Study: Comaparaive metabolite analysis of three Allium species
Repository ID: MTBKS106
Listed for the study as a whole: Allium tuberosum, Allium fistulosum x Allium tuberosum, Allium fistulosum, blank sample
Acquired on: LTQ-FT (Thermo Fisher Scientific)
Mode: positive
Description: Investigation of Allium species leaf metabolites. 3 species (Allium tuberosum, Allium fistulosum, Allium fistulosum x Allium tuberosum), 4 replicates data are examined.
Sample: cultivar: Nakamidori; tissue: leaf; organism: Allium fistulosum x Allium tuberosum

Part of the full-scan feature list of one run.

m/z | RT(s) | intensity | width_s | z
210.061 | 630 | 4.6e4 | 11 | -
823.035 | 630 | 3.2e4 | 6 | -
875.945 | 630 | 2.3e4 | 8 | -
402.088 | 630 | 2.2e4 | 6 | -
647.026 | 630 | 1.5e4 | 8 | -
337.975 | 630 | 1.5e4 | 32 | -
906.428 | 631 | 3.8e4 | 17 | 2
379.038 | 631 | 3.1e4 | 140 | -
370.073 | 631 | 2.7e4 | 8 | -
619.044 | 631 | 2.0e4 | 8 | -
256.139 | 633 | 3.8e4 | 10 | -
485.059 | 633 | 3.2e4 | 11 | -
332.978 | 633 | 2.9e4 | 25 | -
484.051 | 633 | 2.4e4 | 10 | -
1103.699 | 634 | 1.7e4 | 46 | -
224.012 | 636 | 2.7e4 | 28 | -
455.048 | 636 | 1.4e4 | 13 | -
426.009 | 639 | 2.2e4 | 12 | -
539.615 | 643 | 1.8e4 | 12 | -
249.206 | 646 | 3.5e4 | 38 | -
274.006 | 646 | 2.5e4 | 7 | -
508.188 | 646 | 1.6e4 | 65 | -
266.232 | 649 | 2.7e4 | 10 | -
609.259 | 655 | 2.2e4 | 47 | -
266.232 | 656 | 2.6e4 | 76 | -
370.073 | 658 | 4.2e4 | 12 | -
195.088 | 658 | 2.4e4 | 21 | -
223.108 | 658 | 1.4e4 | 31 | -
182.985 | 663 | 1.5e4 | 13 | -
376.042 | 664 | 1.7e4 | 40 | -
235.181 | 669 | 9.4e4 | 7 | -
235.180 | 673 | 1.0e5 | 15 | -
332.134 | 673 | 5.8e4 | 17 | -
274.006 | 674 | 3.8e4 | 13 | -
250.990 | 674 | 2.2e4 | 15 | -
224.012 | 676 | 3.1e4 | 38 | -
182.985 | 678 | 1.7e4 | 52 | -
274.007 | 679 | 3.6e4 | 10 | -
349.045 | 681 | 5.1e4 | 7 | -
454.040 | 683 | 2.6e4 | 9 | -
